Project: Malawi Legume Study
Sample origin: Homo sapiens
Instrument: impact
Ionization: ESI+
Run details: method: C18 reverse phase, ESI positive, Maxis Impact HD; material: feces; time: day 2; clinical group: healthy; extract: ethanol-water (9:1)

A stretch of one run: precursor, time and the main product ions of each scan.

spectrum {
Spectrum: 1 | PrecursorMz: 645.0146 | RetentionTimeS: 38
| Product m/z | Intensity |
| --- | --- |
| 165.9929 | 137 |
| 226.0439 | 149 |
| 237.0323 | 137 |
| 241.0789 | 162 |
| 318.9828 | 137 |
| 320.7100 | 130 |
| 323.9907 | 180 |
| 329.0156 | 174 |
| 330.9581 | 180 |
| 370.4013 | 205 |
| 379.0637 | 162 |
| 415.9725 | 155 |
| 422.5084 | 149 |
| 468.5487 | 143 |
| 486.0909 | 137 |
| 486.4770 | 168 |
| 519.1768 | 186 |
| 555.0402 | 192 |
| 575.1361 | 155 |
| 580.9965 | 211 |
| 622.0237 | 137 |
| 645.0128 | 1000 |
}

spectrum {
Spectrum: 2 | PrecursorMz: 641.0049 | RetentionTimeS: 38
| Product m/z | Intensity |
| --- | --- |
| 164.0060 | 162 |
| 167.0441 | 169 |
| 172.9724 | 190 |
| 227.0372 | 246 |
| 228.9106 | 162 |
| 280.1371 | 169 |
| 321.0217 | 162 |
| 336.0749 | 253 |
| 413.8768 | 176 |
| 454.0007 | 162 |
| 463.1280 | 169 |
| 500.9800 | 183 |
| 511.1662 | 162 |
| 521.6100 | 169 |
| 558.4488 | 176 |
| 574.4655 | 176 |
| 588.8040 | 211 |
| 591.2771 | 162 |
| 602.0132 | 613 |
| 617.9648 | 218 |
| 637.3057 | 183 |
| 641.0080 | 1000 |
}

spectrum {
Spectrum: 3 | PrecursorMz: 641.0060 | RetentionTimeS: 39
| Product m/z | Intensity |
| --- | --- |
| 182.0325 | 130 |
| 246.0041 | 172 |
| 247.9372 | 136 |
| 248.9866 | 142 |
| 290.9425 | 213 |
| 296.9358 | 130 |
| 319.9516 | 166 |
| 342.8896 | 118 |
| 393.9666 | 189 |
| 424.9568 | 136 |
| 427.0378 | 154 |
| 455.9706 | 148 |
| 502.2206 | 254 |
| 518.9880 | 124 |
| 520.0690 | 213 |
| 569.1752 | 148 |
| 582.0270 | 148 |
| 584.8658 | 124 |
| 597.7371 | 201 |
| 602.0135 | 822 |
| 605.1010 | 124 |
| 641.0007 | 1000 |
}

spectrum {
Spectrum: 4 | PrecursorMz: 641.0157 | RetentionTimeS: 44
| Product m/z | Intensity |
| --- | --- |
| 227.9834 | 148 |
| 232.9194 | 148 |
| 247.9336 | 181 |
| 291.0586 | 201 |
| 339.1133 | 215 |
| 363.1134 | 248 |
| 373.9558 | 168 |
| 389.0441 | 295 |
| 393.4372 | 215 |
| 393.9663 | 282 |
| 401.4564 | 188 |
| 403.9224 | 181 |
| 412.8689 | 168 |
| 475.9690 | 181 |
| 478.0251 | 161 |
| 494.6772 | 201 |
| 519.4673 | 181 |
| 536.8420 | 141 |
| 548.8394 | 148 |
| 602.0256 | 1000 |
| 603.0215 | 262 |
| 617.9664 | 154 |
}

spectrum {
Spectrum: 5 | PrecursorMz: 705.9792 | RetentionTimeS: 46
| Product m/z | Intensity |
| --- | --- |
| 171.9520 | 84 |
| 227.9417 | 84 |
| 349.0019 | 111 |
| 365.2275 | 71 |
| 489.0831 | 77 |
| 530.8775 | 115 |
| 548.4618 | 91 |
| 561.9713 | 81 |
| 590.7170 | 125 |
| 602.0198 | 162 |
| 603.0324 | 71 |
| 622.0391 | 202 |
| 631.4719 | 145 |
| 640.9905 | 125 |
| 641.0329 | 77 |
| 643.9394 | 94 |
| 644.0161 | 1000 |
| 645.0156 | 323 |
| 663.0607 | 81 |
| 690.0116 | 77 |
| 703.2731 | 74 |
| 705.9847 | 229 |
}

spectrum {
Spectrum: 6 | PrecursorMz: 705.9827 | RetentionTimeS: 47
| Product m/z | Intensity |
| --- | --- |
| 84.0790 | 85 |
| 84.9118 | 78 |
| 84.9601 | 75 |
| 164.9886 | 88 |
| 190.1070 | 91 |
| 191.9616 | 114 |
| 248.9058 | 81 |
| 310.9793 | 88 |
| 353.3334 | 124 |
| 362.2095 | 81 |
| 428.7738 | 94 |
| 455.1696 | 104 |
| 456.0116 | 104 |
| 515.4859 | 98 |
| 600.7618 | 78 |
| 621.0167 | 91 |
| 622.0328 | 225 |
| 644.0081 | 1000 |
| 645.0216 | 218 |
| 645.9991 | 91 |
| 660.1672 | 140 |
| 685.9896 | 78 |
}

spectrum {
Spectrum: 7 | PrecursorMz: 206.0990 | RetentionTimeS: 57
| Product m/z | Intensity |
| --- | --- |
| 118.0661 | 75 |
| 141.9932 | 44 |
| 143.0733 | 69 |
| 144.0803 | 98 |
| 146.0605 | 417 |
| 159.0960 | 53 |
| 188.0079 | 48 |
| 188.0714 | 1000 |
| 189.0762 | 106 |
}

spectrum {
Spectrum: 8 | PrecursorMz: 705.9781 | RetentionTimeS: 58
| Product m/z | Intensity |
| --- | --- |
| 254.8692 | 62 |
| 290.9266 | 41 |
| 353.0471 | 41 |
| 475.0144 | 65 |
| 518.0023 | 61 |
| 529.4993 | 50 |
| 573.8544 | 50 |
| 599.0175 | 44 |
| 622.0150 | 55 |
| 640.4263 | 43 |
| 640.9984 | 69 |
| 644.0079 | 1000 |
| 645.0080 | 179 |
| 705.9816 | 291 |
}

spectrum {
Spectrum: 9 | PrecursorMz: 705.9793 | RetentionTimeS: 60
| Product m/z | Intensity |
| --- | --- |
| 84.0816 | 44 |
| 228.9208 | 50 |
| 274.9259 | 41 |
| 290.9195 | 43 |
| 302.0244 | 54 |
| 334.9733 | 52 |
| 352.0061 | 46 |
| 395.9706 | 41 |
| 423.4506 | 54 |
| 463.9684 | 44 |
| 543.0577 | 50 |
| 553.8949 | 55 |
| 602.0361 | 75 |
| 603.0408 | 73 |
| 615.9186 | 41 |
| 644.0069 | 1000 |
| 645.0131 | 222 |
| 646.0273 | 47 |
| 685.9760 | 55 |
| 705.9788 | 216 |
}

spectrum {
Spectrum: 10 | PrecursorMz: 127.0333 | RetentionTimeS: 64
| Product m/z | Intensity |
| --- | --- |
| 81.0353 | 181 |
| 84.9582 | 1000 |
| 99.0418 | 228 |
| 99.9921 | 228 |
| 102.9536 | 168 |
| 102.9688 | 174 |
| 103.9682 | 141 |
| 119.0046 | 188 |
}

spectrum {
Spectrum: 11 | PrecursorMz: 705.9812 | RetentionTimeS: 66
| Product m/z | Intensity |
| --- | --- |
| 170.0262 | 58 |
| 182.9975 | 49 |
| 243.9643 | 51 |
| 315.8198 | 58 |
| 340.0064 | 47 |
| 351.8656 | 49 |
| 455.9948 | 52 |
| 456.8845 | 67 |
| 475.9782 | 45 |
| 562.0262 | 47 |
| 577.6577 | 58 |
| 583.0203 | 51 |
| 602.0240 | 105 |
| 602.6032 | 47 |
| 622.0370 | 47 |
| 624.0643 | 54 |
| 639.7960 | 61 |
| 643.6436 | 47 |
| 643.9501 | 78 |
| 644.0123 | 1000 |
| 645.0154 | 211 |
| 687.0085 | 47 |
}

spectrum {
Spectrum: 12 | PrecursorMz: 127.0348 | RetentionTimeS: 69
| Product m/z | Intensity |
| --- | --- |
| 83.0331 | 42 |
| 84.0442 | 42 |
| 84.9587 | 444 |
| 110.0027 | 38 |
| 120.9798 | 125 |
| 122.9482 | 36 |
| 127.0387 | 1000 |
}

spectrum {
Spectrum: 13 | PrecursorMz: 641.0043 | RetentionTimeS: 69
| Product m/z | Intensity |
| --- | --- |
| 162.0046 | 337 |
| 164.0800 | 326 |
| 241.0450 | 275 |
| 245.9052 | 500 |
| 283.0336 | 357 |
| 284.9617 | 265 |
| 317.9954 | 245 |
| 327.9960 | 255 |
| 368.9556 | 275 |
| 398.9691 | 275 |
| 441.1560 | 245 |
| 444.9775 | 245 |
| 459.9790 | 296 |
| 517.9918 | 326 |
| 522.0281 | 265 |
| 536.1592 | 286 |
| 540.3498 | 265 |
| 559.7650 | 306 |
| 562.0495 | 367 |
| 602.0281 | 500 |
| 637.9808 | 275 |
| 641.0079 | 1000 |
}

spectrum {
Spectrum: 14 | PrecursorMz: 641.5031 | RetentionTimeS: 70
| Product m/z | Intensity |
| --- | --- |
| 182.9759 | 347 |
| 228.9746 | 238 |
| 248.0444 | 258 |
| 254.0725 | 248 |
| 254.8602 | 258 |
| 254.9237 | 317 |
| 302.9433 | 218 |
| 313.2794 | 238 |
| 337.7151 | 267 |
| 358.9970 | 208 |
| 404.9965 | 258 |
| 411.0729 | 228 |
| 418.4072 | 347 |
| 425.7722 | 208 |
| 466.6777 | 327 |
| 469.8385 | 218 |
| 471.8467 | 208 |
| 494.2685 | 238 |
| 498.5226 | 436 |
| 526.5753 | 376 |
| 601.9520 | 297 |
| 602.0176 | 1000 |
}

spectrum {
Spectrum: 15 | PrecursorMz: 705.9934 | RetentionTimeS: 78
| Product m/z | Intensity |
| --- | --- |
| 291.9108 | 51 |
| 353.9900 | 55 |
| 363.9431 | 53 |
| 374.0120 | 70 |
| 391.2058 | 57 |
| 431.7422 | 83 |
| 435.3795 | 77 |
| 456.9756 | 57 |
| 457.4280 | 51 |
| 468.7727 | 53 |
| 521.9179 | 51 |
| 539.0195 | 70 |
| 544.0308 | 55 |
| 602.0364 | 151 |
| 604.0480 | 51 |
| 641.0024 | 66 |
| 644.0093 | 1000 |
| 645.0134 | 87 |
| 646.0253 | 72 |
| 685.9740 | 115 |
| 704.1322 | 62 |
| 705.9859 | 351 |
}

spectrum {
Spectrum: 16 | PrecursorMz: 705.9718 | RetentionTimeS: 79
| Product m/z | Intensity |
| --- | --- |
| 248.9138 | 73 |
| 318.1666 | 76 |
| 337.1036 | 73 |
| 365.7695 | 62 |
| 375.0379 | 67 |
| 379.0310 | 84 |
| 386.8954 | 87 |
| 393.0103 | 67 |
| 408.0414 | 73 |
| 477.9914 | 73 |
| 507.1665 | 93 |
| 517.9706 | 93 |
| 560.9329 | 62 |
| 582.0112 | 62 |
| 600.3417 | 65 |
| 602.0070 | 115 |
| 603.0434 | 79 |
| 619.0549 | 73 |
| 644.0071 | 1000 |
| 645.0176 | 228 |
| 660.5074 | 70 |
| 705.9700 | 334 |
}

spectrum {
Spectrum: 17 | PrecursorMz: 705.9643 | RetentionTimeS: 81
| Product m/z | Intensity |
| --- | --- |
| 83.0152 | 50 |
| 183.9579 | 70 |
| 296.0403 | 44 |
| 415.8841 | 46 |
| 438.4106 | 44 |
| 443.9987 | 52 |
| 449.0536 | 52 |
| 452.0077 | 56 |
| 490.9420 | 48 |
| 529.9393 | 54 |
| 533.4613 | 64 |
| 558.6442 | 56 |
| 581.9797 | 56 |
| 582.0176 | 119 |
| 621.9844 | 60 |
| 622.0217 | 46 |
| 634.9315 | 64 |
| 644.0081 | 1000 |
| 645.0084 | 209 |
| 646.0125 | 50 |
| 685.9703 | 91 |
| 692.7532 | 52 |
}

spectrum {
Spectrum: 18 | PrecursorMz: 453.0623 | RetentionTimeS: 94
| Product m/z | Intensity |
| --- | --- |
| 109.0540 | 74 |
| 140.0690 | 125 |
| 162.0523 | 65 |
| 186.0349 | 67 |
| 202.0214 | 101 |
| 216.9202 | 94 |
| 220.0112 | 70 |
| 228.0564 | 84 |
| 236.0239 | 72 |
| 238.0427 | 216 |
| 254.0379 | 67 |
| 256.0520 | 151 |
| 264.0181 | 333 |
| 274.0223 | 72 |
| 281.9963 | 79 |
| 282.0282 | 1000 |
| 283.0312 | 89 |
| 308.9495 | 101 |
| 357.9709 | 67 |
| 389.4809 | 72 |
| 392.0134 | 74 |
| 453.0607 | 508 |
}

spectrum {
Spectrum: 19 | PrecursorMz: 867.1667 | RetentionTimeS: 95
| Product m/z | Intensity |
| --- | --- |
| 246.0099 | 161 |
| 249.0723 | 117 |
| 256.0476 | 155 |
| 264.0217 | 117 |
| 281.9880 | 108 |
| 282.0293 | 1000 |
| 283.0325 | 114 |
| 310.0062 | 108 |
| 444.3965 | 101 |
| 444.9728 | 108 |
| 453.0601 | 829 |
| 454.0622 | 104 |
| 463.6683 | 101 |
| 471.0218 | 120 |
| 471.0716 | 389 |
| 472.0732 | 168 |
| 542.5574 | 133 |
| 579.6702 | 139 |
| 660.1231 | 250 |
| 661.1104 | 161 |
| 663.5504 | 114 |
| 823.0740 | 104 |
}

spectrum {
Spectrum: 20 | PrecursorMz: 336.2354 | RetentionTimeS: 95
| Product m/z | Intensity |
| --- | --- |
| 107.0452 | 71 |
| 117.0177 | 58 |
| 121.0660 | 58 |
| 149.0630 | 112 |
| 162.0544 | 79 |
| 171.1499 | 66 |
| 175.1081 | 68 |
| 178.0162 | 66 |
| 206.0874 | 90 |
| 206.1171 | 721 |
| 207.1245 | 112 |
| 208.1256 | 145 |
| 233.0306 | 85 |
| 238.0454 | 60 |
| 263.7317 | 77 |
| 282.0253 | 238 |
| 284.0343 | 68 |
| 294.9245 | 66 |
| 311.9588 | 74 |
| 315.9659 | 63 |
| 334.6699 | 66 |
| 336.2306 | 1000 |
}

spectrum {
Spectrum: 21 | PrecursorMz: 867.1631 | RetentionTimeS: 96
| Product m/z | Intensity |
| --- | --- |
| 230.0476 | 115 |
| 238.0357 | 95 |
| 243.7786 | 118 |
| 250.0299 | 115 |
| 256.0526 | 142 |
| 264.0211 | 439 |
| 282.0280 | 611 |
| 283.0262 | 182 |
| 287.9546 | 95 |
| 300.0352 | 149 |
| 346.9517 | 98 |
| 348.0584 | 105 |
| 396.0760 | 91 |
| 453.0599 | 1000 |
| 454.0678 | 226 |
| 471.0712 | 358 |
| 472.0865 | 159 |
| 504.0009 | 95 |
| 535.9993 | 115 |
| 557.5125 | 118 |
| 659.4937 | 105 |
| 660.1157 | 236 |
}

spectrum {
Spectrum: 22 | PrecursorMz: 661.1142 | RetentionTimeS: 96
| Product m/z | Intensity |
| --- | --- |
| 202.0242 | 99 |
| 210.0436 | 119 |
| 246.0097 | 99 |
| 249.8886 | 72 |
| 254.0264 | 79 |
| 256.0477 | 144 |
| 264.0228 | 114 |
| 282.0270 | 617 |
| 300.0341 | 63 |
| 405.4742 | 61 |
| 449.0357 | 85 |
| 453.0086 | 65 |
| 453.0610 | 1000 |
| 453.5556 | 70 |
| 454.0643 | 213 |
| 455.0701 | 121 |
| 471.0063 | 81 |
| 471.0724 | 655 |
| 474.0348 | 61 |
| 494.0964 | 116 |
| 509.0249 | 130 |
| 601.8279 | 67 |
}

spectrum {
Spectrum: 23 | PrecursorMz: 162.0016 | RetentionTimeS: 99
| Product m/z | Intensity |
| --- | --- |
| 134.0612 | 604 |
| 137.9832 | 209 |
| 139.9817 | 472 |
| 144.0442 | 1000 |
}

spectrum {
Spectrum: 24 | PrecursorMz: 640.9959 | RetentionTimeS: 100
| Product m/z | Intensity |
| --- | --- |
| 211.0990 | 144 |
| 266.9273 | 144 |
| 273.9692 | 134 |
| 351.0039 | 155 |
| 352.9387 | 203 |
| 375.2411 | 128 |
| 397.9693 | 134 |
| 435.9831 | 219 |
| 454.1045 | 144 |
| 460.2816 | 144 |
| 462.2368 | 139 |
| 483.8614 | 182 |
| 485.5573 | 203 |
| 494.4569 | 171 |
| 560.7702 | 150 |
| 571.9600 | 144 |
| 581.4601 | 171 |
| 602.0191 | 866 |
| 617.9429 | 193 |
| 622.0223 | 171 |
| 637.3469 | 171 |
| 641.0054 | 1000 |
}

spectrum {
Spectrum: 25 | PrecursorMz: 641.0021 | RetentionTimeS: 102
| Product m/z | Intensity |
| --- | --- |
| 161.0092 | 82 |
| 229.9531 | 142 |
| 236.9766 | 92 |
| 245.9332 | 85 |
| 309.0013 | 96 |
| 336.4112 | 92 |
| 421.1872 | 85 |
| 455.9836 | 92 |
| 483.4804 | 103 |
| 495.0321 | 82 |
| 520.0073 | 89 |
| 538.0037 | 85 |
| 542.0021 | 96 |
| 543.0287 | 103 |
| 546.2106 | 121 |
| 566.5928 | 103 |
| 572.4280 | 96 |
| 602.0236 | 319 |
| 603.0237 | 135 |
| 605.0431 | 85 |
| 623.0133 | 113 |
| 641.0036 | 1000 |
}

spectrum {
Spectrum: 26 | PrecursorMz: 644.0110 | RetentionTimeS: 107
| Product m/z | Intensity |
| --- | --- |
| 177.0572 | 23 |
| 232.1467 | 16 |
| 274.0948 | 21 |
| 275.9894 | 20 |
| 329.0007 | 25 |
| 330.0766 | 16 |
| 367.0111 | 16 |
| 369.9739 | 25 |
| 415.9912 | 17 |
| 484.8432 | 23 |
| 508.9981 | 18 |
| 520.9019 | 16 |
| 542.0082 | 31 |
| 573.0128 | 18 |
| 587.1962 | 21 |
| 602.0233 | 74 |
| 622.0378 | 19 |
| 623.7214 | 16 |
| 641.0085 | 101 |
| 641.4987 | 55 |
| 642.0088 | 16 |
| 644.0118 | 1000 |
}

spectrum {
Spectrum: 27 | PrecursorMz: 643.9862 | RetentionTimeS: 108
| Product m/z | Intensity |
| --- | --- |
| 194.8912 | 101 |
| 206.9745 | 114 |
| 229.9830 | 127 |
| 242.9368 | 135 |
| 242.9994 | 101 |
| 248.9176 | 122 |
| 248.9757 | 101 |
| 350.3618 | 97 |
| 351.9642 | 122 |
| 365.1426 | 152 |
| 463.1849 | 173 |
| 518.0153 | 114 |
| 543.0770 | 215 |
| 548.9413 | 143 |
| 549.8995 | 110 |
| 561.0651 | 105 |
| 602.0228 | 401 |
| 603.0165 | 321 |
| 604.0242 | 262 |
| 640.9149 | 211 |
| 641.0049 | 1000 |
| 641.9941 | 169 |
}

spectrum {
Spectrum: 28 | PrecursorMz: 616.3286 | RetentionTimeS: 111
| Product m/z | Intensity |
| --- | --- |
| 204.9737 | 299 |
| 212.9159 | 376 |
| 227.9238 | 407 |
| 243.9409 | 428 |
| 245.9366 | 972 |
| 246.9190 | 544 |
| 247.9342 | 612 |
| 250.9119 | 335 |
| 267.9385 | 289 |
| 285.9562 | 403 |
| 287.9489 | 458 |
| 288.9325 | 483 |
| 289.9424 | 511 |
| 331.9510 | 392 |
| 393.9710 | 432 |
| 411.9794 | 333 |
| 413.9757 | 432 |
| 455.9849 | 340 |
| 475.9939 | 386 |
| 477.9873 | 329 |
| 540.0049 | 1000 |
| 558.0116 | 416 |
}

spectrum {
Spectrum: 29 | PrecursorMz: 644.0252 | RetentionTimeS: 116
| Product m/z | Intensity |
| --- | --- |
| 188.9347 | 182 |
| 201.1291 | 142 |
| 208.9272 | 193 |
| 232.9216 | 148 |
| 260.0547 | 159 |
| 268.0736 | 148 |
| 351.0100 | 182 |
| 393.9475 | 148 |
| 422.8607 | 176 |
| 451.0287 | 199 |
| 455.9945 | 171 |
| 488.0509 | 188 |
| 498.0073 | 250 |
| 540.0289 | 273 |
| 540.9333 | 159 |
| 602.0326 | 347 |
| 603.0169 | 148 |
| 622.0244 | 290 |
| 641.0018 | 1000 |
| 641.0821 | 176 |
| 641.5117 | 591 |
| 642.0003 | 153 |
}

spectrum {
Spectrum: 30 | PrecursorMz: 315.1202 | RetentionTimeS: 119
| Product m/z | Intensity |
| --- | --- |
| 105.0356 | 50 |
| 116.0693 | 122 |
| 130.0896 | 60 |
| 133.0535 | 43 |
| 141.9957 | 53 |
| 149.0598 | 1000 |
| 150.0655 | 124 |
| 179.1162 | 62 |
| 203.0168 | 50 |
| 209.0555 | 81 |
| 211.9451 | 57 |
| 212.0967 | 65 |
| 214.9607 | 74 |
| 219.0148 | 60 |
| 248.1561 | 77 |
| 252.0079 | 55 |
| 252.0732 | 48 |
| 270.9159 | 55 |
| 275.1646 | 57 |
| 295.1902 | 67 |
| 303.0735 | 69 |
| 310.9497 | 57 |
}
